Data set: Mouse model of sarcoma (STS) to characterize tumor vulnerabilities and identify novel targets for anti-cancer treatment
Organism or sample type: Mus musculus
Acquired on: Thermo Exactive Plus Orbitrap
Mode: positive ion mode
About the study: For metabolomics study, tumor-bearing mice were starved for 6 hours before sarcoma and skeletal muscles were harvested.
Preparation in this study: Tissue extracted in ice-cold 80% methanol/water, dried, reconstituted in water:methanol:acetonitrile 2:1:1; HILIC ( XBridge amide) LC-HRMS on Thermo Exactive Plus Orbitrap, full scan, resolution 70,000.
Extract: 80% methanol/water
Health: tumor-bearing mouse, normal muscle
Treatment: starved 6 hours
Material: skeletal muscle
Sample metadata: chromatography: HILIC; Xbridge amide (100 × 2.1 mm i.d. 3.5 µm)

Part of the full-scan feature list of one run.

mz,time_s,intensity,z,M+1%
126.022,489,8.0e5,-,-
114.066,490,1.3e6,-,-
84.044,490,5.2e5,-,-
218.114,491,7.5e5,1,9
203.053,491,6.0e5,-,-
133.080,492,1.6e6,1,2
156.077,494,9.4e6,1,7
229.119,494,6.4e5,-,-
174.088,494,5.4e5,1,6
184.074,495,1.4e7,1,5
118.086,495,4.4e6,-,-
270.101,495,2.7e6,1,10
98.975,499,1.5e6,-,-
130.098,499,1.3e6,-,-
194.118,499,5.7e5,-,-
227.114,503,1.7e8,1,10
110.071,503,6.8e6,1,6
210.088,503,6.3e6,1,9
249.096,503,3.2e6,1,11
228.111,503,2.5e6,-,-
181.109,503,1.8e6,1,8
209.104,503,1.2e6,1,7
198.087,503,8.4e5,1,10
453.221,503,7.2e5,-,-
109.076,503,5.6e5,-,-
467.236,504,3.2e6,1,21
424.196,504,5.5e5,1,17
241.130,505,5.5e8,1,11
121.068,505,1.3e7,1,3
212.103,505,1.2e7,1,9
170.093,505,8.0e6,1,7
242.127,505,7.5e6,-,-
263.112,505,5.7e6,1,9
481.252,505,4.0e6,1,24
168.113,505,1.1e6,1,10
197.140,505,1.1e6,1,11
109.076,505,1.1e6,1,8
124.025,505,8.9e5,1,15
224.103,505,7.2e5,-,-
124.087,505,6.3e5,-,-
126.103,505,6.2e5,-,-
153.066,505,5.7e5,-,-
96.067,505,5.7e5,-,-
260.102,505,5.4e5,2,34
121.570,506,1.5e6,-,-
176.165,507,2.9e6,-,-
276.192,507,1.3e6,1,12
104.107,508,1.4e6,-,-
282.120,509,1.8e6,1,11
140.002,509,9.0e5,1,5
132.077,511,1.4e7,-,-
137.071,511,7.4e6,1,8
205.119,513,9.7e5,1,9
276.156,513,8.5e5,1,12
122.081,516,5.5e5,1,4
165.051,525,7.4e5,1,5
170.093,525,7.1e5,-,-
118.086,526,3.6e6,-,-
130.098,526,1.2e6,-,-
98.975,528,1.6e6,-,-
142.035,528,1.6e6,1,4
128.071,528,6.5e5,1,6
158.013,529,5.6e5,1,4
160.902,535,1.9e6,-,-
314.788,535,7.0e5,-,-
174.896,535,6.5e5,-,-
94.930,536,1.1e7,-,-
212.852,536,1.6e6,-,-
96.925,536,1.2e6,-,-
94.930,538,9.6e6,-,-
136.940,539,1.3e8,1,2
332.894,539,1.1e8,1,7
234.917,539,8.7e7,1,4
528.849,539,2.6e7,1,10
430.871,539,1.9e7,1,9
290.884,539,9.0e6,-,-
372.830,539,5.7e6,-,-
470.807,539,4.1e6,1,8
666.761,539,3.6e6,1,22
336.890,539,3.4e6,1,7
568.784,539,2.7e6,1,16
292.882,539,2.6e6,1,6
316.921,539,2.5e6,1,8
318.879,539,2.3e6,1,7
374.827,539,2.2e6,-,-
532.845,539,1.8e6,1,10
486.838,539,1.7e6,-,-
822.780,539,1.5e6,1,23
584.815,539,1.4e6,1,12
238.914,539,1.3e6,-,-
628.804,539,1.3e6,1,13
414.898,539,1.2e6,-,-
220.902,539,9.8e5,-,-
488.836,539,8.7e5,1,9
610.851,539,8.7e5,1,14
84.911,539,8.5e5,-,-
530.828,539,8.1e5,1,10
514.833,539,7.9e5,1,10
334.875,539,7.7e5,-,-
140.937,539,6.9e5,-,-
728.800,539,6.1e5,1,19
194.905,539,5.9e5,-,-
684.787,539,5.2e5,-,-
626.825,541,2.0e7,1,13
724.803,541,4.1e6,1,15
764.737,541,2.7e6,1,27
630.823,541,1.9e6,1,13
862.715,541,1.5e6,1,22
512.875,541,9.6e5,1,10
612.810,541,8.8e5,-,-
434.867,541,8.7e5,1,12
234.905,542,5.8e5,-,-
192.907,543,2.7e6,1,3
122.925,543,8.8e5,-,-
136.935,543,8.3e5,-,-
176.876,545,4.7e7,1,1
180.872,545,7.5e5,-,-
274.853,546,8.8e5,-,-
330.819,548,1.3e6,1,3
96.928,549,1.8e6,-,-
278.952,549,5.4e5,1,14
314.788,550,7.4e5,-,-
94.930,551,1.2e7,-,-
156.042,554,2.3e6,1,5
98.975,554,1.0e6,1,2
142.035,554,8.6e5,-,-
160.902,555,8.9e6,1,1
104.992,555,1.3e6,-,-
300.947,556,3.6e6,1,6
218.944,556,3.3e6,1,4
78.956,556,1.5e6,-,-
258.936,556,9.0e5,-,-
324.908,556,7.6e5,-,-
266.866,556,5.5e5,-,-
144.928,557,1.3e7,1,1
382.950,557,1.0e6,1,9
250.892,557,6.3e5,-,-
284.973,558,1.6e7,1,6
202.970,558,5.9e6,1,4
120.966,558,3.3e6,1,2
242.962,558,3.1e6,1,4
308.934,558,2.9e6,1,6
390.937,558,1.3e6,1,9
266.923,558,9.6e5,-,-
472.940,558,8.3e5,1,11
464.953,558,6.8e5,1,13
142.948,558,5.7e5,-,-
366.976,560,4.4e6,1,9
448.979,560,2.5e6,1,11
530.982,560,1.1e6,1,13
554.943,560,6.4e5,1,16
496.959,560,6.1e5,1,49
546.957,560,5.3e5,1,18
268.999,561,6.7e7,1,7
104.992,561,5.8e7,1,2
186.996,561,3.5e7,1,4
351.002,561,1.2e7,1,8
226.988,561,1.1e7,1,5
292.960,561,1.1e7,1,5
433.005,561,8.8e6,1,11
374.963,561,4.5e6,1,8
515.008,561,4.3e6,1,12
250.949,561,3.4e6,1,3
456.966,561,3.1e6,1,10
538.970,561,2.0e6,1,13
597.011,561,1.8e6,1,15
254.983,561,1.5e6,1,6
164.930,561,1.3e6,-,-
620.972,561,1.1e6,1,13
144.985,561,1.1e6,-,-
679.014,561,7.6e5,1,17
414.956,561,7.3e5,1,8
702.975,561,6.1e5,1,20
128.954,562,4.1e7,1,1
332.953,562,1.8e6,1,6
398.924,562,1.3e6,1,7
480.927,562,9.1e5,1,10
562.930,562,7.1e5,1,17
644.934,562,5.3e5,1,14
262.982,563,7.0e5,-,-
247.004,564,6.2e5,1,14
274.910,565,7.9e5,-,-
168.946,567,6.8e5,-,-
104.992,568,3.2e7,-,-
140.068,568,7.3e5,1,6
142.948,568,6.3e5,-,-
130.098,569,5.2e5,-,-
95.060,573,1.1e7,-,-
98.975,573,1.6e6,-,-
124.025,574,7.1e5,-,-
112.087,575,2.5e7,1,0
95.060,580,1.3e7,1,0
83.060,580,1.1e6,1,5
113.090,581,1.5e6,1,2
96.064,581,7.2e5,-,-
98.975,582,2.0e6,-,-
140.002,582,9.1e5,-,-
124.025,582,8.9e5,-,-
83.061,584,9.5e5,1,6
98.975,599,1.9e6,-,-
98.976,606,1.7e6,-,-
158.013,608,7.5e5,-,-
301.153,614,6.3e5,1,9
116.986,614,5.2e5,1,2
124.025,620,5.9e5,-,-
246.181,625,7.5e6,1,12
179.129,628,9.3e6,2,18
357.250,628,7.9e6,1,18
98.975,629,2.0e6,-,-
98.975,633,1.9e6,-,-
161.129,635,2.6e6,1,8
191.139,635,2.0e6,1,9
131.090,635,9.5e5,1,3
129.102,635,6.3e5,1,7
147.113,636,2.2e7,1,7
130.086,636,1.4e7,1,6
84.081,636,5.5e6,1,6
203.150,636,3.6e6,1,8
169.095,636,1.5e6,-,-
133.097,636,1.3e6,1,6
116.071,636,1.1e6,1,5
156.077,636,7.4e5,1,7
399.145,636,6.8e5,1,15
189.160,637,2.1e7,1,10
118.086,637,4.4e6,-,-
132.077,637,3.2e6,1,5
124.024,637,1.3e6,1,14
128.071,637,5.2e5,-,-
175.119,642,5.6e7,1,6
176.116,642,7.9e5,1,6
88.076,642,6.6e5,-,-
158.093,642,6.4e5,1,8
130.098,642,5.6e5,1,5
128.071,642,5.2e5,-,-
84.081,644,3.0e6,-,-
197.101,644,5.4e5,1,8
98.975,650,1.7e6,-,-
124.025,650,9.0e5,-,-
118.086,652,4.1e6,-,-
88.076,652,6.6e5,-,-
124.025,663,6.4e5,-,-
123.055,666,5.6e5,-,-
98.975,670,1.5e6,-,-
123.055,684,5.6e5,-,-
88.076,695,6.1e5,-,-
123.055,696,5.3e5,-,-
98.976,726,1.1e6,-,-
98.976,733,1.1e6,-,-
98.976,748,1.2e6,-,-
